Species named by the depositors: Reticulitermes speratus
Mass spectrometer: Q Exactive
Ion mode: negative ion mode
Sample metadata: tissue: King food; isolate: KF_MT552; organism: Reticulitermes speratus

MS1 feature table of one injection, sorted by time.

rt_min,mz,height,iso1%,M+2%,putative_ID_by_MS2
22.70,469.782,1.7e6,-,-,
22.70,810.081,1.3e6,-,-,
22.70,806.086,1.2e6,-,-,
22.70,539.788,9.8e5,-,-,
22.70,529.803,7.1e5,-,-,
22.70,502.224,6.9e5,26,-,
22.70,660.711,6.0e5,-,-,
22.70,352.854,5.5e5,-,-,
22.70,465.787,4.9e5,-,-,
22.70,509.798,4.0e5,-,-,
22.70,467.786,3.8e5,-,-,
22.70,496.790,3.5e5,-,-,
22.70,507.798,2.0e5,-,-,
22.70,348.860,1.6e5,-,-,
22.70,650.156,1.3e5,50,56,
22.70,366.906,1.1e5,-,-,
22.70,350.859,1.0e5,-,-,
22.70,648.157,1.0e5,-,-,
22.70,959.453,6.9e4,-,-,
22.78,403.307,6.5e6,25,4,
22.81,723.597,5.2e5,39,-,
22.81,473.271,4.4e5,23,-,
22.81,498.230,3.7e5,27,13,
22.81,722.600,1.1e5,-,-,
22.81,445.276,8.2e4,-,-,
22.81,632.183,7.5e4,29,-,
22.81,433.162,6.3e4,27,-,
22.92,341.115,1.0e5,-,-,
22.92,570.212,9.0e4,-,-,
22.92,616.205,7.2e4,36,-,
23.11,256.955,3.1e5,-,-,
23.11,365.884,1.0e5,10,-,
23.15,323.901,6.2e4,-,-,
23.55,275.906,6.5e4,-,-,
23.61,511.793,7.0e4,-,-,
23.99,341.049,1.1e5,-,-,
24.14,383.354,1.4e5,29,-,
24.80,299.002,7.9e4,-,-,
25.76,283.264,7.6e4,16,-,
25.79,465.432,8.8e4,27,-,
26.00,511.793,2.5e6,-,-,
26.00,249.978,1.6e6,-,-,
26.00,539.788,1.6e6,-,-,
26.00,235.926,1.5e6,5,1,
26.00,352.854,1.4e6,7,-,
26.00,231.931,1.3e6,-,-,
26.00,348.860,9.5e5,-,-,
26.00,465.787,7.4e5,-,-,
26.00,390.871,6.3e5,25,-,
26.00,507.799,3.7e5,-,-,
26.00,366.906,2.7e5,14,-,
26.00,362.876,2.3e5,29,-,
26.00,239.903,2.2e5,-,-,
26.00,299.919,1.9e5,-,-,
26.00,350.858,1.9e5,-,-,
26.00,416.847,1.5e5,-,-,
26.00,239.949,1.4e5,-,-,
26.00,285.909,1.4e5,-,-,
26.00,351.868,1.3e5,-,-,
26.00,309.857,1.1e5,-,-,
26.00,233.930,1.0e5,-,-,
26.00,252.916,9.7e4,-,-,
26.00,247.983,9.7e4,-,-,
26.00,356.831,9.6e4,-,-,
26.00,361.890,8.8e4,-,-,
26.00,225.897,8.8e4,-,-,
26.00,232.931,8.6e4,-,-,
26.00,420.842,7.3e4,-,-,
26.00,306.859,6.4e4,-,-,
26.00,274.859,6.4e4,-,-,
26.00,524.981,6.4e4,-,-,
26.64,530.256,8.3e4,31,-,
26.64,431.339,8.1e4,32,-,
27.29,609.523,7.8e4,39,-,
27.41,469.782,4.6e6,-,-,
27.41,511.793,3.9e6,18,-,
27.41,500.785,3.5e6,-,-,
27.41,539.788,2.5e6,-,-,
27.41,352.854,1.5e6,-,-,
27.41,465.787,1.2e6,-,-,
27.41,507.798,7.3e5,-,-,
27.41,525.809,6.7e5,-,-,
27.41,509.797,6.3e5,-,-,
27.41,390.871,5.2e5,22,-,
27.41,348.860,4.9e5,-,-,
27.41,366.906,3.2e5,19,-,
27.41,362.876,2.6e5,-,-,
27.41,350.859,2.2e5,-,-,
27.41,379.863,1.9e5,-,-,
27.41,309.857,1.8e5,-,-,
27.41,306.859,1.3e5,-,-,
27.41,250.982,1.2e5,-,-,
27.41,239.949,1.0e5,-,-,
27.41,311.852,9.8e4,-,-,
27.41,340.860,9.4e4,-,-,
27.41,342.855,9.3e4,-,-,
27.41,446.990,8.4e4,-,-,
27.41,351.868,8.2e4,-,-,
27.41,225.897,7.0e4,-,-,
27.41,225.960,6.9e4,-,-,
27.41,320.865,6.9e4,-,-,
27.41,236.930,6.9e4,-,-,
27.41,344.979,6.4e4,-,-,
27.41,356.831,5.9e4,-,-,
27.41,274.859,5.9e4,-,-,
27.48,411.385,1.4e5,29,-,
27.54,511.793,8.9e4,-,-,
28.01,564.345,1.0e5,39,-,
28.83,451.293,1.2e5,27,-,
28.83,613.473,7.6e4,30,-,
28.87,511.793,2.0e5,22,-,
28.87,348.860,9.5e4,-,-,
28.87,539.788,9.2e4,-,-,
29.38,500.785,2.1e6,-,-,
29.38,511.793,1.4e6,-,-,
29.38,469.782,1.3e6,-,-,
29.38,539.788,8.5e5,-,-,
29.38,352.854,7.4e5,-,-,
29.38,465.788,4.0e5,-,-,
29.38,348.859,1.9e5,-,-,
29.38,309.856,1.5e5,-,-,
29.38,366.906,1.4e5,-,-,
29.38,507.798,1.3e5,-,-,
29.38,311.852,9.2e4,-,-,
29.38,390.871,7.9e4,-,-,
29.38,306.859,7.6e4,-,-,
29.38,351.868,7.1e4,-,-,
29.38,350.859,6.9e4,-,-,
29.41,719.536,7.4e4,41,-,
29.92,615.488,1.2e5,40,-,
30.36,348.860,7.2e4,-,-,
30.52,660.463,8.0e4,33,-,
30.60,774.531,8.6e4,55,-,
30.72,500.785,2.2e5,-,-,
30.72,511.793,1.4e5,-,-,
30.72,539.788,8.4e4,-,-,
30.95,883.536,2.0e5,47,-,
30.98,511.793,7.7e4,-,-,
31.14,859.536,2.7e5,56,17,PI 36:3; C45H81O13P [M-H]-
31.23,686.478,6.1e4,40,-,
31.30,800.547,6.0e4,62,-,
31.33,539.788,1.2e6,-,-,
31.33,465.787,5.4e5,-,-,
31.33,509.798,3.2e5,-,-,
31.33,525.808,2.8e5,-,-,
31.33,507.798,2.1e5,-,-,
31.33,309.857,1.4e5,-,-,
31.33,306.859,8.3e4,-,-,
31.33,323.997,8.2e4,-,-,
31.33,340.860,7.4e4,-,-,
31.33,390.871,6.5e4,37,-,
31.33,351.868,6.2e4,-,-,
31.33,311.852,6.2e4,-,-,
31.36,511.793,1.6e6,-,-,
31.36,352.854,6.3e5,8,-,
31.36,348.860,2.5e5,-,-,
31.36,366.906,1.2e5,17,-,
31.36,350.858,8.7e4,-,-,
31.36,356.831,5.9e4,-,-,
31.40,674.478,6.2e4,43,-,
31.69,641.504,1.2e5,34,-,
31.79,826.562,4.3e5,48,17,
31.88,383.354,1.1e5,26,-,
32.07,776.547,6.1e4,-,-,
32.16,747.568,1.3e5,57,13,
32.36,738.510,2.2e5,49,12,
32.39,776.546,3.2e5,46,12,
32.61,688.494,2.8e5,47,13,
32.68,643.520,2.0e5,34,8,
32.71,861.552,9.2e4,54,-,
32.97,688.494,4.8e5,39,11,
33.09,802.562,6.1e5,46,13,
33.12,861.552,8.2e4,39,15,
33.19,790.562,2.5e5,44,15,
33.19,852.578,7.6e4,52,-,
33.38,715.513,8.7e4,-,-,
33.42,828.578,1.5e6,47,13,
33.42,845.567,7.2e4,48,13,
33.42,818.549,6.2e4,-,-,
33.42,896.565,6.0e4,43,-,
33.61,790.562,8.2e4,54,13,
33.67,714.510,3.4e5,47,11,
33.74,702.510,2.6e5,41,10,
33.77,764.526,2.0e5,46,11,
33.77,816.578,1.0e5,51,-,
34.00,740.525,3.1e6,44,11,PE 36:3; C41H76NO8P [M-H]-
34.00,808.513,1.3e5,43,-,
34.00,803.521,8.0e4,39,18,
34.16,702.510,6.5e4,50,-,
34.32,804.578,1.6e5,41,-,
34.42,778.562,6.4e4,43,-,
34.45,728.526,8.9e4,43,-,
34.67,804.577,2.3e6,47,13,
34.67,821.568,1.2e5,40,10,
34.67,872.565,8.7e4,56,12,
34.67,794.549,8.5e4,48,44,
34.82,728.525,8.8e4,49,-,
34.86,716.525,8.9e4,53,-,
34.92,898.581,1.0e5,-,-,
34.92,424.987,8.3e4,14,-,
34.96,830.593,2.4e6,52,15,PC 36:2; C44H84NO8P [M+HCOO]-
34.96,820.565,9.8e4,-,-,
34.96,582.512,8.7e4,40,-,
35.05,847.583,1.3e5,49,-,
35.05,833.602,6.7e4,-,-,
35.08,671.551,7.6e4,45,-,
35.22,716.525,2.6e6,46,11,PE 34:1; C39H76NO8P [M-H]-
35.22,784.513,1.2e5,38,-,
35.22,779.521,8.5e4,41,-,
35.28,511.793,2.5e5,-,-,
35.28,818.593,2.0e5,41,13,
35.28,539.788,1.9e5,-,-,
35.28,352.854,1.1e5,-,-,
35.32,726.546,9.3e4,44,-,
35.54,742.540,5.3e6,44,11,
35.54,810.528,1.5e5,55,11,
35.54,805.537,1.2e5,56,12,
35.67,766.541,8.0e4,43,-,
35.74,818.594,6.4e4,47,13,
35.87,742.541,1.1e6,45,12,
35.87,730.541,1.1e5,48,7,
35.87,810.528,6.0e4,43,-,
36.28,730.541,1.5e5,45,14,
36.67,511.793,2.5e5,-,-,
36.67,352.854,1.5e5,-,-,
36.67,539.788,1.3e5,-,-,
36.67,348.860,8.1e4,-,-,
36.67,465.788,6.6e4,-,-,
36.77,832.609,5.0e5,46,15,
36.93,726.546,1.2e5,38,-,
36.93,511.793,1.1e5,-,-,
36.93,744.557,7.5e4,56,-,
36.96,752.561,8.7e4,52,-,
37.15,728.562,2.2e5,45,12,
37.22,511.793,6.1e4,-,-,
37.26,744.557,1.1e6,46,13,
38.18,341.049,1.1e5,-,-,
38.24,728.561,1.1e5,44,-,
39.33,500.785,8.3e5,15,31,
39.33,511.793,4.5e5,17,8,
39.33,539.788,3.8e5,26,-,
39.33,469.782,2.7e5,12,-,
39.33,553.840,1.8e5,21,25,
39.33,557.835,1.8e5,-,-,
39.33,498.789,1.7e5,-,-,
39.33,496.791,1.5e5,30,-,
39.33,465.787,1.3e5,-,-,
39.33,352.854,1.1e5,-,-,
39.33,509.798,8.7e4,-,-,
39.33,535.793,7.4e4,-,-,
39.33,507.798,6.7e4,-,-,
39.33,348.860,6.5e4,-,-,
39.33,537.793,6.0e4,-,-,
39.33,525.809,5.9e4,-,-,
51.31,339.200,3.0e5,22,-,
51.31,297.153,1.7e5,-,-,
51.40,312.172,8.1e4,-,-,
53.13,311.169,4.3e5,-,-,
53.13,325.185,3.7e5,-,-,
54.77,500.785,6.1e4,-,-,
55.82,539.788,6.2e4,-,-,
56.02,380.997,1.5e5,-,-,
58.90,331.000,6.1e4,-,-,
58.99,553.840,6.5e4,-,-,
58.99,555.839,6.1e4,20,-,
58.99,502.780,5.9e4,23,-,
59.08,500.785,1.3e5,-,-,
59.08,352.854,8.3e4,-,-,
59.14,239.949,7.0e4,-,-,
59.26,384.055,7.9e4,-,-,
59.26,327.956,6.7e4,-,-,
59.35,557.834,2.9e5,-,-,
59.35,469.782,2.5e5,14,-,
59.35,370.003,2.2e5,-,-,
59.35,323.997,1.2e5,-,-,
59.35,359.974,8.7e4,15,42,
59.35,281.950,8.5e4,-,-,
59.35,326.188,7.6e4,-,-,
59.35,342.008,6.1e4,-,-,
